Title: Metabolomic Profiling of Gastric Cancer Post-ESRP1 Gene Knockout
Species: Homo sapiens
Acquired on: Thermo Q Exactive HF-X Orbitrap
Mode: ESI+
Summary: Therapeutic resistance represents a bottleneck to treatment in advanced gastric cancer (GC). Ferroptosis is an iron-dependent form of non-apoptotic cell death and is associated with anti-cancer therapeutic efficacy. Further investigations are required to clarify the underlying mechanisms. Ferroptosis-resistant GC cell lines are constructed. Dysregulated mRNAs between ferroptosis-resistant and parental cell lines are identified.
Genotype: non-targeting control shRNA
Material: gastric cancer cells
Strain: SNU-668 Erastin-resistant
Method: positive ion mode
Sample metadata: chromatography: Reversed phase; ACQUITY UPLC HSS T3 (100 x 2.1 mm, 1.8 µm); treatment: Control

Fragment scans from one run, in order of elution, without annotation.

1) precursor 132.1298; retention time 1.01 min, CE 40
strong (>30%): 86.0967
medium (5-30%): 69.0703 87.1003

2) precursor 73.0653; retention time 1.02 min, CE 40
strong (>30%): 55.0547 73.0652
medium (5-30%): 56.0500 56.0581 57.0339 58.0416 61.0109 62.0241 71.0293
weak (<5%): 53.0391 55.0182 62.9901

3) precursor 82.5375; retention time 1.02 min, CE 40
strong (>30%): 55.0548 62.0243 71.0296
medium (5-30%): 72.0282
weak (<5%): 63.0232

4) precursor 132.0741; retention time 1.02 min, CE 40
strong (>30%): 86.0967
medium (5-30%): 69.0703 87.1004

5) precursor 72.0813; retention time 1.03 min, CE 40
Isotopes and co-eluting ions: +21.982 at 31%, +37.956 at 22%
strong (>30%): 55.0548 72.0812
medium (5-30%): 57.0579 61.0109
weak (<5%): 53.0390

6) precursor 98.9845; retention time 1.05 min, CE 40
strong (>30%): 98.9843
weak (<5%): 79.0550 80.9740 81.0705

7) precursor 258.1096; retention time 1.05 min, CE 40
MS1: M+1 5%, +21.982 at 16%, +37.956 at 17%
strong (>30%): 104.1071 258.1093
medium (5-30%): 60.0812 86.0967 124.9998 184.0729
weak (<5%): 105.1114

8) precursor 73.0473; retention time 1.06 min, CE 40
strong (>30%): 55.0548 73.0472
medium (5-30%): 56.0501 56.0579 57.0340 61.0109 62.0243 71.0294

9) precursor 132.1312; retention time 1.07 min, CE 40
strong (>30%): 86.0967
medium (5-30%): 69.0704 87.1004

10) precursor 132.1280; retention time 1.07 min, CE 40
strong (>30%): 86.0967
medium (5-30%): 69.0703 87.1003

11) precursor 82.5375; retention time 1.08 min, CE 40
strong (>30%): 55.0548 62.0243 71.0296
medium (5-30%): 72.0283

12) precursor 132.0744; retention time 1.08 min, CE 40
strong (>30%): 86.0967
medium (5-30%): 69.0703 87.1004

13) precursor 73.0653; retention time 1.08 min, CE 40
strong (>30%): 55.0548 73.0652
medium (5-30%): 53.0392 55.0184 56.0500 56.0580 57.0341 61.0107 62.0244 71.0294
weak (<5%): 62.9902

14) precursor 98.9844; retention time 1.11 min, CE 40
strong (>30%): 98.9843
weak (<5%): 79.0544 80.9738 81.0701

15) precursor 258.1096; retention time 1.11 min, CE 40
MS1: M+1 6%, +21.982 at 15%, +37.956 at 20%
strong (>30%): 104.1071 258.1089
medium (5-30%): 60.0814 86.0968 124.9998 184.0734
weak (<5%): 105.1100

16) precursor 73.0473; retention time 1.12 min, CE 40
strong (>30%): 55.0548 73.0473
medium (5-30%): 56.0503 56.0581 57.0340 61.0109 71.0294
weak (<5%): 53.0392 55.0184 62.0246 62.9902

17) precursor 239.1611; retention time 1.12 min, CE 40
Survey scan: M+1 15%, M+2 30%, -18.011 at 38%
strong (>30%): 239.1608
medium (5-30%): 70.0655 136.0744 180.9045

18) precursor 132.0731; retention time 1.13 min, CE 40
strong (>30%): 86.0967
medium (5-30%): 87.1004

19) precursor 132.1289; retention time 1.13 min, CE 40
strong (>30%): 86.0967
medium (5-30%): 87.1004

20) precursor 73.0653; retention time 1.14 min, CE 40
strong (>30%): 55.0548 73.0652
medium (5-30%): 56.0504 56.0582 61.0108 62.0244 71.0297
weak (<5%): 53.0391 55.0183 57.0340

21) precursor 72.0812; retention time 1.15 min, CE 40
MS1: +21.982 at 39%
strong (>30%): 55.0548 72.0812
medium (5-30%): 57.0577 61.0111
weak (<5%): 53.0393

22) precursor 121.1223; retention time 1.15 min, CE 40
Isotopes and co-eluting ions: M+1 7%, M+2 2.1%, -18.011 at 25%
strong (>30%): 65.0393 76.0226 91.0544 93.0701 103.0547 104.0581

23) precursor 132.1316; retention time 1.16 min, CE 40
strong (>30%): 86.0967
medium (5-30%): 87.1003

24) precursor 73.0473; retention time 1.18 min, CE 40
strong (>30%): 55.0547 73.0472
medium (5-30%): 56.0499 56.0582 57.0341 61.0109 71.0294
weak (<5%): 55.0185 62.9901

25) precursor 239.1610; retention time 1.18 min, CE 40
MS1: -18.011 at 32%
strong (>30%): 239.1607
medium (5-30%): 136.0768 180.9023

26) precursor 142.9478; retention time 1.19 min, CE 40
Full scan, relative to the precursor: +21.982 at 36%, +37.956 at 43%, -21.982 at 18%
strong (>30%): 80.1642 98.0601 101.4881

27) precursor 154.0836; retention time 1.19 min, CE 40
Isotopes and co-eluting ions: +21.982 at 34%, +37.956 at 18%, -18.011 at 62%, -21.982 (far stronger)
strong (>30%): 55.9346 67.0544 70.0653 72.9375 80.1007 81.0705 95.0852 109.1003 113.9634 127.0870 131.0188 136.9307 154.0858
medium (5-30%): 119.0711

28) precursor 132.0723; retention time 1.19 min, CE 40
strong (>30%): 86.0967
medium (5-30%): 87.1005

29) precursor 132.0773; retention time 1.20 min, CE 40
strong (>30%): 86.0967
medium (5-30%): 87.1003

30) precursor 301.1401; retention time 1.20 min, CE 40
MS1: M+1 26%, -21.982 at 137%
strong (>30%): 301.1391
medium (5-30%): 70.0657 180.9019

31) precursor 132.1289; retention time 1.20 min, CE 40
strong (>30%): 86.0967
medium (5-30%): 87.1003

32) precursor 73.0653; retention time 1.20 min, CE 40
strong (>30%): 55.0548 73.0653
medium (5-30%): 55.0183 56.0503 56.0574 61.0109 71.0295
weak (<5%): 53.0390 58.0420 62.0245

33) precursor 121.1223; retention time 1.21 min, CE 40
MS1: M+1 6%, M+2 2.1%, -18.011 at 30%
strong (>30%): 65.0387 76.0218 91.0546 93.0703 103.0541 104.0579 105.0705 107.0731

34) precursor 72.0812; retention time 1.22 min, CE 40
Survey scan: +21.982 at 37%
strong (>30%): 55.0548 72.0812
medium (5-30%): 57.0579 61.0110
weak (<5%): 53.0392

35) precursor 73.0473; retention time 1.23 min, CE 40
strong (>30%): 55.0548 73.0473
medium (5-30%): 55.0184 56.0498 56.0579 57.0340 61.0109 71.0296
weak (<5%): 62.0245

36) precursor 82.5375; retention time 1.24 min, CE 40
strong (>30%): 55.0548 62.0243 71.0295
medium (5-30%): 72.0282
weak (<5%): 63.0233

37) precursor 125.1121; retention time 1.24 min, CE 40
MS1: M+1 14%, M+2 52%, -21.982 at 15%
strong (>30%): 125.1122
medium (5-30%): 84.9602 98.1014 106.0728 107.0794
weak (<5%): 56.9644 94.0732 95.0800 97.0949 98.9839 105.0682 108.0451 108.0847

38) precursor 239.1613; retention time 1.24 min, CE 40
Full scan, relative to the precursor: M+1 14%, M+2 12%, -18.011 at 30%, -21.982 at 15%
strong (>30%): 239.1616
medium (5-30%): 69.0703 136.0752 180.9021

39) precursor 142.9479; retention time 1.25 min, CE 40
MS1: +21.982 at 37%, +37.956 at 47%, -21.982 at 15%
strong (>30%): 57.7648 98.0959 132.4625

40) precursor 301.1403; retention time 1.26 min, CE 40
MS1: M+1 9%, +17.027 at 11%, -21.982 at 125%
strong (>30%): 301.1393
medium (5-30%): 70.0658 180.9035
weak (<5%): 279.2137

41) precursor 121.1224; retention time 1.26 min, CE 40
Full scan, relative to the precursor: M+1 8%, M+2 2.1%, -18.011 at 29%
strong (>30%): 65.0392 76.0219 91.0544 93.0701 104.0581

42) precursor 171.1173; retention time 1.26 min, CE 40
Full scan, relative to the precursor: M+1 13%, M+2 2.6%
strong (>30%): 125.1120
medium (5-30%): 124.1058 126.1151 171.1170

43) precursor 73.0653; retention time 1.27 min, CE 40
strong (>30%): 55.0548 73.0652
medium (5-30%): 56.0505 56.0579 57.0340 61.0109 71.0298
weak (<5%): 53.0392

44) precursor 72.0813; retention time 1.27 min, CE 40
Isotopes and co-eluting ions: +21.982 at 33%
strong (>30%): 55.0547 72.0812
medium (5-30%): 57.0578 61.0109

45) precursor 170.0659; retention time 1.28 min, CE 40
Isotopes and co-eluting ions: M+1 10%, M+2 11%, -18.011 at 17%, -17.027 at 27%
strong (>30%): 125.1120
medium (5-30%): 68.9826 86.9930 105.0034 124.1059 128.0190
weak (<5%): 110.0091 147.0502

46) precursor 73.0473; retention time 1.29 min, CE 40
strong (>30%): 55.0548 73.0473
medium (5-30%): 55.0184 56.0502 56.0580 61.0110 71.0293

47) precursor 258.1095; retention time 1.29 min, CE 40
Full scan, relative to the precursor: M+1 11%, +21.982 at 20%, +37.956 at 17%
strong (>30%): 104.1071 258.1087
medium (5-30%): 60.0812 86.0969 124.9994 184.0733
weak (<5%): 105.1110

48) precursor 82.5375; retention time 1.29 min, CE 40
strong (>30%): 55.0548 62.0243 71.0295
medium (5-30%): 72.0284
weak (<5%): 63.0228 80.0347

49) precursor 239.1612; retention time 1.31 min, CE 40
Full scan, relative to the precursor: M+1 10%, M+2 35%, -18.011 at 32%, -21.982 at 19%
strong (>30%): 136.0755 239.1604
medium (5-30%): 91.0555 133.8642

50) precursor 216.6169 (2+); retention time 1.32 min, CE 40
strong (>30%): 70.0656 84.0811
medium (5-30%): 69.0703 72.0813 85.0287 86.0969 104.0530 127.0860 129.1024 130.0864 147.1125 188.1069 218.1400 278.1508

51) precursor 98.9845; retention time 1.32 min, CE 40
strong (>30%): 98.9843
weak (<5%): 79.0546 80.9742 81.0699

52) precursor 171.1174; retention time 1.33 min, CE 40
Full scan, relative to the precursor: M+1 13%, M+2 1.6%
strong (>30%): 125.1120
medium (5-30%): 124.1057 126.1155 171.1174

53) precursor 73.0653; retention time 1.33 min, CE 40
strong (>30%): 55.0547 73.0651
medium (5-30%): 56.0503 56.0578 57.0341 61.0109 71.0296
weak (<5%): 53.0390 55.0184 62.9902

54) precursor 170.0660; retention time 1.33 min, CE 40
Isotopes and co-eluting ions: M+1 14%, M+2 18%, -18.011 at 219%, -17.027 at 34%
strong (>30%): 125.1120
medium (5-30%): 68.9826 86.9931 105.0034 124.1058 128.0193

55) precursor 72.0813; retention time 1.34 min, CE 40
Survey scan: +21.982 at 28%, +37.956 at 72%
strong (>30%): 55.0548 72.0812
medium (5-30%): 57.0579 61.0110
weak (<5%): 53.0393

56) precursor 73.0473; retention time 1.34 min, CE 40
strong (>30%): 55.0548 73.0473
medium (5-30%): 56.0501 56.0581 57.0344 61.0109 62.9903 71.0295
weak (<5%): 53.0391

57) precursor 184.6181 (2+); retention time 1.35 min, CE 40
strong (>30%): 86.0967 124.9997
medium (5-30%): 60.0813 71.0733 87.1004 98.9843 156.0759 156.9745

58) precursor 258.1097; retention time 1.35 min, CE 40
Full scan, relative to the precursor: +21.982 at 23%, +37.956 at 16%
strong (>30%): 104.1071 258.1090
medium (5-30%): 60.0811 70.0655 84.0813 86.0966 124.9997 184.0733
weak (<5%): 129.1028

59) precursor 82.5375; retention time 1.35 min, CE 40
strong (>30%): 55.0548 62.0242 71.0295
medium (5-30%): 72.0282 80.0343
weak (<5%): 53.0394 80.0579

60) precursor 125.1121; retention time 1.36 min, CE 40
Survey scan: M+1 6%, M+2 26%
strong (>30%): 125.1120
medium (5-30%): 84.9603 106.0730 107.0791
weak (<5%): 79.0520 80.0583 94.0735 95.0795 97.0952 98.1011 105.0670 108.0846

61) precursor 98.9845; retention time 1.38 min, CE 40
strong (>30%): 98.9843
weak (<5%): 55.0548 79.0540 80.9737 81.0701

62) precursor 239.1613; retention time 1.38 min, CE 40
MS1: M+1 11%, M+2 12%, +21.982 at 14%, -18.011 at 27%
strong (>30%): 136.0754 239.1613
medium (5-30%): 84.0813 91.0549 182.0821

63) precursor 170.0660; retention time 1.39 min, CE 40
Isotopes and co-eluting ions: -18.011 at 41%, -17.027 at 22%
strong (>30%): 125.1120
medium (5-30%): 68.9826 86.9930 105.0034 124.1058 128.0192

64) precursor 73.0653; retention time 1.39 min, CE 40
strong (>30%): 55.0548 73.0652
medium (5-30%): 56.0501 56.0583 57.0341 61.0110 71.0294
weak (<5%): 55.0184 62.9901

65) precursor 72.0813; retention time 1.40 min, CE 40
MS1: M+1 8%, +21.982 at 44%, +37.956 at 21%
strong (>30%): 55.0547 72.0812
medium (5-30%): 57.0578 61.0109

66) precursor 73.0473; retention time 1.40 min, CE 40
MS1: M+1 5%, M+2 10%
strong (>30%): 55.0548 73.0473
medium (5-30%): 56.0502 56.0578 61.0109 62.9901 71.0294
weak (<5%): 53.0390 55.0184 57.0340

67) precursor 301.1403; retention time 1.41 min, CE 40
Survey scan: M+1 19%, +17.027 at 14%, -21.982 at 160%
strong (>30%): 301.1392
medium (5-30%): 70.0658 72.0811 129.1020

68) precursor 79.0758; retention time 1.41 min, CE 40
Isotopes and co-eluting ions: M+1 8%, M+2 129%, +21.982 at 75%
strong (>30%): 53.0391 63.9984
medium (5-30%): 51.0235 53.0025 56.9653 60.9871 61.0111 77.0391

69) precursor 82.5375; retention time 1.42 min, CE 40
strong (>30%): 55.0548 71.0295
medium (5-30%): 62.0243 72.0282
weak (<5%): 53.0389

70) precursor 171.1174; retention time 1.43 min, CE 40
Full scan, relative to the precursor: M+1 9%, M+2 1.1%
strong (>30%): 125.1120
medium (5-30%): 124.1058 126.1154 171.1181

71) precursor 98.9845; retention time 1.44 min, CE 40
strong (>30%): 98.9843
weak (<5%): 79.0544 80.9740 81.0705

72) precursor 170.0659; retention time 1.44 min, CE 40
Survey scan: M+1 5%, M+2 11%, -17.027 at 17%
strong (>30%): 125.1120
medium (5-30%): 68.9826 86.9930 105.0034 124.1058
weak (<5%): 128.0193

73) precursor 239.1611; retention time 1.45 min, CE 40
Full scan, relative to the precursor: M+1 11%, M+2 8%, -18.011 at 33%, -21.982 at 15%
strong (>30%): 136.0744 239.1609
medium (5-30%): 156.9774 182.0813

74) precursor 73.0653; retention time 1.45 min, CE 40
strong (>30%): 55.0548 73.0652
medium (5-30%): 56.0501 56.0581 61.0109 71.0296
weak (<5%): 53.0391 62.9904

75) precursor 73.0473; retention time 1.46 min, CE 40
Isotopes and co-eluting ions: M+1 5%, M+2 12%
strong (>30%): 55.0548 73.0473
medium (5-30%): 56.0504 56.0575 61.0110 62.9905 71.0296
weak (<5%): 55.0184 57.0341

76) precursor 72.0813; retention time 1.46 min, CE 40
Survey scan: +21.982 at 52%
strong (>30%): 55.0548 72.0812
medium (5-30%): 57.0579 61.0109
weak (<5%): 53.0393

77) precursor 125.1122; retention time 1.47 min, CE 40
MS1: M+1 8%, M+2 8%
strong (>30%): 125.1121
medium (5-30%): 106.0732 107.0793
weak (<5%): 84.9601 94.0735 95.0797 97.0952 98.1015 105.0669 108.0849

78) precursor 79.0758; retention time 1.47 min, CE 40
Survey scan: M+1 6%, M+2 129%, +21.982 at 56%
strong (>30%): 53.0390 63.9980
medium (5-30%): 51.0235 53.0028 56.9654 60.9868 61.0111 74.9154 77.0388

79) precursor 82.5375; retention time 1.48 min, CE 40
strong (>30%): 55.0548 71.0295
medium (5-30%): 62.0244 72.0285
weak (<5%): 80.0580

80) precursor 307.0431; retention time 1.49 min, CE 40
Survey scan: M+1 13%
strong (>30%): 76.0220 84.0450 162.0224 175.0272 179.0493
medium (5-30%): 106.0800 116.0173 142.0315 144.0130 233.0565

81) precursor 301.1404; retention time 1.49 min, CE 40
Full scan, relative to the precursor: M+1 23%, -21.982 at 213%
strong (>30%): 301.1388
medium (5-30%): 137.0486
weak (<5%): 67.0147

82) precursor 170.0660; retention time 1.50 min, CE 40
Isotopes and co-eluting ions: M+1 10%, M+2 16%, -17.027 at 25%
strong (>30%): 125.1121
medium (5-30%): 86.9931 124.1059
weak (<5%): 68.9826 105.0034

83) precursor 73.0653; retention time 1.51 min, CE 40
strong (>30%): 55.0548 73.0653
medium (5-30%): 53.0393 56.0502 56.0580 61.0110 62.9901 71.0295
weak (<5%): 55.0184 57.0341 58.0420

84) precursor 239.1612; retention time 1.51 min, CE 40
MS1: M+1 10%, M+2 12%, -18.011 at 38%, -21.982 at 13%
strong (>30%): 239.1614
medium (5-30%): 102.9536 136.0758

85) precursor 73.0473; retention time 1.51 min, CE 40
strong (>30%): 55.0547 73.0472
medium (5-30%): 56.0502 56.0573 57.0339 61.0109 62.9902 71.0295
weak (<5%): 53.0392

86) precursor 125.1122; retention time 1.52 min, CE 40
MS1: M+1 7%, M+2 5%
strong (>30%): 125.1120
medium (5-30%): 106.0731 107.0793
weak (<5%): 84.9601 94.0737 95.0792 97.0950 98.1015 105.0670 108.0848

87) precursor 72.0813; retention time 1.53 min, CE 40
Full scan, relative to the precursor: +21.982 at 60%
strong (>30%): 55.0548 72.0812
medium (5-30%): 57.0578 61.0109
weak (<5%): 55.0184

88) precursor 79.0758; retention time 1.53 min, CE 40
strong (>30%): 53.0392 63.9982
medium (5-30%): 51.0236 53.0030 56.9650 60.9870 61.0111 77.0390

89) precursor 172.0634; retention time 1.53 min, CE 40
strong (>30%): 125.1106 126.1155
medium (5-30%): 88.9905 107.0011
weak (<5%): 124.1048

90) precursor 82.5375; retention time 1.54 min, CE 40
strong (>30%): 55.0548 62.0244 71.0296
medium (5-30%): 72.0284
weak (<5%): 53.0394 80.0351

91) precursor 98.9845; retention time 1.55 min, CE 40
strong (>30%): 98.9843
weak (<5%): 55.0545 71.0496 79.0547 80.9737 81.0704 82.0140
